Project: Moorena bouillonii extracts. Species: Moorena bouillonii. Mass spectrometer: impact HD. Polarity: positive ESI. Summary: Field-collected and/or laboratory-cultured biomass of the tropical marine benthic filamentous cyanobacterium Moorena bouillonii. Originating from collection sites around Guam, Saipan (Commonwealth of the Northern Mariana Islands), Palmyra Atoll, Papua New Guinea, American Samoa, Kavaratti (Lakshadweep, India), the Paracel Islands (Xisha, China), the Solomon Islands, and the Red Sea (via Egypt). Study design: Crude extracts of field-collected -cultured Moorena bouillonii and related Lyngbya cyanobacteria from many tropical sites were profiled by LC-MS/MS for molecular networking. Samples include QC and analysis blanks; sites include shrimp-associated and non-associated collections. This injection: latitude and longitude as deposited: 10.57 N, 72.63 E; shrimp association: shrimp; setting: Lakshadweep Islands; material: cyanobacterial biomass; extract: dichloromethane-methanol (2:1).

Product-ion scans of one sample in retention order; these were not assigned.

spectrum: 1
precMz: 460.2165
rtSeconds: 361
    105.041; 14
    109.073; 6
    121.039; 6
    121.072; 5
    123.016; 5
    126.010; 5
    155.051; 5
    168.026; 6
    169.033; 13
    182.045; 6
    205.104; 5
    209.062; 4
    330.302; 5
    366.191; 5
    366.325; 5
    388.259; 11
    424.239; 100
    425.239; 17
    426.236; 27
    426.333; 5
    458.358; 13
    460.218; 76
$$$$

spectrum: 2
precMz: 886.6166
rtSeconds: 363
    224.149; 4
    262.127; 5
    366.180; 3
    376.202; 4
    479.269; 3
    503.304; 4
    531.236; 2
    549.250; 5
    550.252; 2
    591.260; 12
    592.265; 5
    608.262; 9
    609.268; 37
    610.276; 12
    611.278; 4
    616.394; 8
    617.399; 2
    618.400; 2
    646.423; 2
    731.485; 2
    773.534; 2
    886.616; 100
$$$$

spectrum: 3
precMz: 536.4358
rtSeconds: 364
    95.055; 39
    105.041; 53
    119.058; 61
    121.075; 46
    133.075; 55
    143.061; 48
    145.078; 70
    147.094; 59
    157.079; 61
    159.095; 58
    161.111; 44
    169.080; 38
    171.096; 79
    173.113; 60
    175.127; 67
    177.143; 54
    185.113; 55
    189.144; 48
    209.115; 42
    211.131; 38
    267.199; 41
    444.370; 100
$$$$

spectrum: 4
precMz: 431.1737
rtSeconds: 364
    81.037; 3
    95.054; 6
    97.074; 5
    105.041; 21
    106.044; 4
    115.049; 4
    122.070; 3
    123.053; 4
    133.078; 4
    151.036; 3
    152.043; 6
    165.066; 4
    297.080; 4
    396.205; 5
    398.202; 4
    410.341; 3
    411.360; 3
    415.133; 5
    428.347; 27
    429.316; 3
    429.360; 17
    431.174; 100
$$$$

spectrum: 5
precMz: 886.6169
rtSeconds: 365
    224.151; 3
    239.073; 2
    262.128; 6
    366.179; 2
    376.202; 2
    479.271; 3
    503.311; 2
    531.240; 2
    548.241; 2
    549.249; 5
    550.246; 2
    559.233; 2
    591.259; 12
    592.265; 4
    608.264; 10
    609.271; 35
    610.272; 13
    611.274; 4
    616.393; 10
    617.397; 4
    884.607; 2
    886.617; 100
$$$$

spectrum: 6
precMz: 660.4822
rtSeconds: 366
    98.031; 3
    116.043; 17
    207.082; 3
    235.114; 6
    309.192; 17
    313.070; 3
    331.083; 6
    374.259; 100
    375.262; 24
    381.123; 3
    473.230; 6
    531.235; 11
    539.241; 8
    559.235; 6
    573.285; 32
    589.281; 8
    591.261; 4
    601.283; 6
    633.307; 32
    657.306; 8
    658.309; 7
    660.481; 13
$$$$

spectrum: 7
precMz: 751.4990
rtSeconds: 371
    311.247; 4
    312.251; 2
    495.290; 72
    496.294; 21
    497.298; 4
    751.499; 100
$$$$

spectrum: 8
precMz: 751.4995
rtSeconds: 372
    237.207; 1
    243.070; 1
    311.248; 4
    312.252; 2
    473.307; 2
    495.290; 67
    496.294; 19
    497.296; 3
    751.499; 100
$$$$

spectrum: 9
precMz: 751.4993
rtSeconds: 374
    243.069; 2
    311.248; 5
    312.253; 2
    495.290; 72
    496.293; 20
    497.295; 4
    751.499; 100
$$$$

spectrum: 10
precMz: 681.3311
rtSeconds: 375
    480.248; 17
    503.241; 21
    531.237; 17
    551.264; 12
    563.301; 47
    564.304; 18
    565.244; 15
    573.285; 84
    574.288; 34
    575.296; 16
    593.311; 33
    594.315; 17
    601.279; 11
    607.291; 69
    608.294; 30
    622.314; 23
    649.302; 48
    650.306; 23
    661.339; 52
    662.342; 23
    679.349; 33
    681.329; 100
$$$$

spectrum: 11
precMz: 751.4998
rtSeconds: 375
    243.069; 2
    311.247; 4
    312.251; 2
    495.289; 68
    496.293; 19
    497.291; 3
    751.499; 100
$$$$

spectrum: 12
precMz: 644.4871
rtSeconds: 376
    116.043; 2
    120.016; 3
    138.027; 2
    283.252; 2
    290.234; 8
    291.181; 7
    293.199; 7
    374.260; 69
    375.262; 16
    392.269; 4
    642.464; 3
    644.487; 100
$$$$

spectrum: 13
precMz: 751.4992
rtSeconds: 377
    243.068; 2
    311.248; 5
    312.250; 1
    473.308; 2
    495.290; 70
    496.293; 19
    497.296; 3
    751.499; 100
$$$$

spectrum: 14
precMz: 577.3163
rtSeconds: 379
    435.250; 2
    447.214; 2
    461.229; 1
    506.229; 1
    507.273; 6
    508.276; 2
    517.259; 1
    533.253; 2
    534.259; 3
    535.269; 60
    536.271; 23
    537.274; 4
    549.320; 3
    575.300; 2
    577.316; 100
$$$$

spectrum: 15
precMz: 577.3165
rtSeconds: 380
    435.250; 3
    447.213; 3
    461.230; 2
    506.229; 2
    507.273; 8
    508.276; 3
    517.257; 2
    534.260; 3
    535.269; 72
    536.272; 28
    537.275; 5
    549.321; 3
    577.316; 100
$$$$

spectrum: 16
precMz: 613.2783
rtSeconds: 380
    498.200; 11
    499.204; 3
    503.239; 3
    504.244; 16
    505.248; 25
    506.251; 50
    507.256; 5
    509.228; 2
    523.256; 5
    524.261; 9
    553.223; 4
    566.311; 7
    567.250; 7
    568.253; 21
    569.254; 3
    571.230; 50
    572.233; 21
    573.236; 4
    609.300; 3
    610.299; 44
    611.304; 6
    613.278; 100
$$$$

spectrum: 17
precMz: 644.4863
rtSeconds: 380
    120.015; 3
    256.227; 2
    275.186; 1
    283.249; 2
    284.257; 3
    290.234; 11
    291.183; 3
    291.237; 2
    293.198; 7
    311.284; 1
    374.259; 67
    375.263; 16
    376.267; 2
    392.270; 3
    613.277; 2
    641.451; 2
    642.475; 3
    644.487; 100
$$$$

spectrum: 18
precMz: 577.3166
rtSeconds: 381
    435.250; 4
    447.214; 3
    461.230; 2
    506.229; 2
    507.273; 9
    508.276; 3
    517.258; 2
    534.261; 3
    535.269; 77
    536.272; 30
    537.275; 5
    549.321; 3
    577.316; 100
$$$$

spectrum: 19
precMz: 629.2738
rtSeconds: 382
    223.044; 1
    499.245; 8
    500.247; 2
    514.195; 3
    515.237; 3
    525.223; 2
    532.207; 5
    533.212; 2
    543.233; 6
    544.237; 2
    559.228; 2
    583.282; 1
    587.226; 38
    588.230; 14
    589.236; 4
    594.302; 2
    605.234; 3
    609.259; 1
    626.329; 5
    627.270; 3
    627.445; 2
    629.273; 100
$$$$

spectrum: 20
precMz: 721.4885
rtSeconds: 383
    116.044; 1
    145.025; 1
    237.206; 1
    283.213; 2
    311.248; 2
    374.259; 2
    467.256; 9
    468.264; 2
    473.303; 1
    495.291; 15
    496.293; 5
    497.300; 1
    631.328; 1
    663.322; 1
    664.320; 1
    691.349; 2
    692.351; 1
    718.514; 1
    718.651; 2
    719.509; 1
    719.659; 2
    721.488; 100
$$$$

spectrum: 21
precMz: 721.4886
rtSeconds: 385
    283.215; 2
    311.246; 2
    312.248; 1
    374.258; 3
    467.259; 8
    468.264; 2
    473.304; 1
    495.289; 14
    496.295; 3
    599.261; 1
    631.325; 2
    632.323; 1
    663.325; 2
    664.321; 1
    691.351; 4
    692.359; 1
    718.498; 2
    718.649; 4
    719.438; 2
    719.500; 1
    719.659; 2
    721.488; 100
$$$$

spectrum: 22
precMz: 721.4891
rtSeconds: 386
    116.043; 2
    283.217; 2
    311.249; 2
    374.260; 2
    467.257; 10
    468.260; 2
    473.312; 1
    495.289; 17
    496.293; 5
    599.270; 2
    631.325; 4
    644.487; 1
    659.327; 1
    663.321; 4
    664.326; 2
    691.352; 5
    692.355; 3
    718.509; 2
    718.648; 3
    719.499; 1
    719.655; 2
    721.489; 100
$$$$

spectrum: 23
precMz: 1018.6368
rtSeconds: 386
    121.038; 3
    142.062; 9
    164.085; 29
    168.045; 3
    248.113; 4
    276.111; 10
    305.174; 4
    344.142; 3
    347.188; 5
    355.277; 6
    389.201; 6
    395.309; 5
    577.316; 5
    586.410; 100
    587.413; 38
    588.415; 8
    695.463; 6
    696.471; 5
    697.481; 6
    699.496; 7
    700.500; 4
    1015.659; 3
$$$$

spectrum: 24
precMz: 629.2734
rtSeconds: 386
    476.215; 4
    494.183; 4
    495.187; 6
    549.250; 7
    567.216; 37
    568.216; 15
    569.211; 15
    570.215; 7
    573.285; 4
    584.217; 4
    585.224; 31
    586.229; 12
    587.227; 26
    588.225; 6
    591.292; 7
    592.302; 8
    609.263; 56
    610.267; 22
    611.261; 19
    612.265; 6
    627.275; 100
    629.275; 60
$$$$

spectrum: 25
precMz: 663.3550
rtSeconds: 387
    283.250; 2
    374.259; 3
    517.261; 2
    533.252; 5
    534.259; 4
    535.269; 31
    536.271; 12
    537.269; 2
    564.274; 2
    575.303; 12
    576.304; 6
    577.316; 61
    578.321; 26
    579.321; 4
    599.303; 2
    603.303; 3
    620.303; 2
    621.306; 11
    622.310; 5
    628.295; 2
    661.476; 2
    663.356; 100
$$$$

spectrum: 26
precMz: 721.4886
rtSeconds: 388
    116.044; 2
    311.248; 2
    374.260; 3
    467.258; 7
    468.260; 2
    473.311; 1
    495.290; 16
    496.295; 4
    573.286; 1
    589.277; 2
    599.266; 2
    631.325; 5
    632.327; 3
    633.317; 2
    659.327; 2
    663.321; 4
    664.320; 1
    691.351; 11
    692.356; 5
    718.654; 4
    719.652; 2
    721.489; 100
$$$$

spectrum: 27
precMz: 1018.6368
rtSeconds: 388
    111.016; 4
    121.039; 3
    142.062; 8
    164.085; 27
    248.113; 3
    276.110; 7
    305.175; 4
    344.141; 8
    347.189; 4
    355.275; 4
    389.200; 4
    395.311; 4
    586.409; 100
    587.412; 42
    588.417; 8
    665.489; 4
    695.465; 3
    697.479; 7
    698.482; 3
    699.495; 13
    700.500; 7
    1015.667; 3
$$$$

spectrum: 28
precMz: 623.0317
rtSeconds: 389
    289.933; 5
    331.945; 9
    351.951; 6
    353.946; 4
    393.965; 17
    413.971; 11
    415.967; 11
    455.982; 17
    457.978; 5
    475.990; 16
    477.985; 31
    540.004; 83
    541.007; 8
    558.015; 26
    623.032; 100
$$$$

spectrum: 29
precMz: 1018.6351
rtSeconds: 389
    111.016; 5
    121.038; 3
    142.063; 4
    164.086; 25
    165.089; 3
    274.131; 3
    276.111; 4
    344.141; 10
    345.145; 3
    395.310; 3
    457.232; 3
    586.410; 100
    587.413; 35
    588.416; 7
    665.490; 6
    666.492; 3
    697.481; 5
    698.482; 2
    699.496; 16
    700.500; 8
    701.505; 2
    1015.671; 2
$$$$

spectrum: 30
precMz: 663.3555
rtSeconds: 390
    283.251; 3
    374.257; 3
    533.254; 5
    534.255; 3
    535.267; 25
    536.273; 10
    537.276; 2
    563.766; 3
    564.272; 2
    575.300; 14
    576.306; 7
    577.317; 62
    578.319; 22
    579.325; 4
    584.792; 4
    585.297; 3
    621.308; 13
    622.313; 6
    628.293; 3
    661.338; 2
    661.479; 3
    663.356; 100
$$$$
